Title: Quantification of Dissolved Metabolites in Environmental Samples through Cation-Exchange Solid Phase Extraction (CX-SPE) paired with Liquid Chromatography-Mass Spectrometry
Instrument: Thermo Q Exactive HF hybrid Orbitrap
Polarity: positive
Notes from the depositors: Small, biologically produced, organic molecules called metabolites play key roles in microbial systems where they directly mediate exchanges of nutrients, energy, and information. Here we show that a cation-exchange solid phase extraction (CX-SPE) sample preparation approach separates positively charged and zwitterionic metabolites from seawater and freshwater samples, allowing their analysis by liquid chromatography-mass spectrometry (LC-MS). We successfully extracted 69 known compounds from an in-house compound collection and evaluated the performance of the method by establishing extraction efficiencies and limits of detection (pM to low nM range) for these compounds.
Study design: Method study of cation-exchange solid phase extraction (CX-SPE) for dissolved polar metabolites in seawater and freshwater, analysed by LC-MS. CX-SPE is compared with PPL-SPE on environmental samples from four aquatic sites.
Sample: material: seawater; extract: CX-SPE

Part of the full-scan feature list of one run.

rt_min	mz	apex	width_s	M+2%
20.91	82.027	1.5e4	41	-
20.93	158.986	1.4e4	55	-
20.94	142.948	2.8e4	327	-
20.94	374.857	2.0e4	66	-
20.94	366.874	1.3e4	49	-
20.98	105.045	2.7e4	16	-
20.99	103.956	1.8e4	207	-
21.02	294.952	4.8e4	387	-
21.02	444.851	1.3e4	14	-
21.04	140.021	1.4e4	64	-
21.04	399.891	1.4e4	36	-
21.06	180.044	7.8e4	240	-
21.06	115.964	2.1e4	157	-
21.07	61.068	4.1e4	505	-
21.07	286.859	2.8e4	157	-
21.07	242.907	1.4e4	101	-
21.09	208.934	2.8e4	170	-
21.09	238.889	2.2e4	111	-
21.09	214.984	1.7e4	203	-
21.09	228.902	1.6e4	24	-
21.09	548.865	1.6e4	69	-
21.09	152.047	1.4e4	85	-
21.11	202.922	8.9e4	172	-
21.11	292.876	5.2e4	199	-
21.11	136.971	3.3e4	99	-
21.11	526.884	2.3e4	63	-
21.11	353.936	1.8e4	109	-
21.12	374.904	2.6e4	80	-
21.12	252.928	1.4e4	76	-
21.14	239.923	1.8e4	69	-
21.14	270.909	1.4e4	14	-
21.14	365.207	1.3e4	32	-
21.15	402.883	3.6e4	203	-
21.15	178.986	3.0e4	59	-
21.15	157.029	2.6e4	137	-
21.15	212.936	1.4e4	174	-
21.17	186.953	1.6e4	171	-
21.19	78.956	4.4e4	388	-
21.19	230.916	3.8e4	170	-
21.19	464.883	2.1e4	63	-
21.20	198.124	1.4e4	30	-
21.22	145.076	8.4e4	446	-
21.22	164.930	4.4e4	249	-
21.22	116.002	2.5e4	136	-
21.22	210.930	1.4e4	94	-
21.24	161.050	4.0e4	94	-
21.25	328.843	2.1e4	166	-
21.25	164.971	1.7e4	102	-
21.25	230.140	1.4e4	30	-
21.27	376.849	3.4e4	32	-
21.27	121.966	2.2e4	120	-
21.30	96.958	3.9e4	161	-
21.32	226.905	4.1e4	199	-
21.35	310.877	8.7e4	207	-
21.35	198.001	2.7e4	144	-
21.35	308.886	2.3e4	81	-
21.35	146.926	2.2e4	44	-
21.35	208.939	2.1e4	192	-
21.35	270.894	1.4e4	36	-
21.35	393.291	1.4e4	22	-
21.37	296.918	5.6e4	201	-
21.37	380.900	2.8e4	136	-
21.37	136.950	2.8e4	131	-
21.37	424.864	2.7e4	88	-
21.37	137.082	1.6e4	16	-
21.37	221.017	1.5e4	42	-
21.38	232.912	1.6e4	114	-
21.40	318.900	5.9e4	193	-
21.40	119.040	3.1e4	125	-
21.40	290.884	2.9e4	187	-
21.40	296.926	1.4e4	64	-
21.41	203.956	2.8e4	142	-
21.41	332.869	2.2e4	150	-
21.41	304.860	1.9e4	88	-
21.41	197.017	1.8e4	86	-
21.43	113.108	4.3e4	100	-
21.45	446.846	2.1e4	122	-
21.45	382.849	1.5e4	190	-
21.46	162.929	5.1e4	183	-
21.46	184.920	3.2e4	201	-
21.48	270.909	1.3e4	11	-
21.50	268.893	4.8e4	137	-
21.50	120.024	2.8e4	102	-
21.50	82.027	1.5e4	25	-
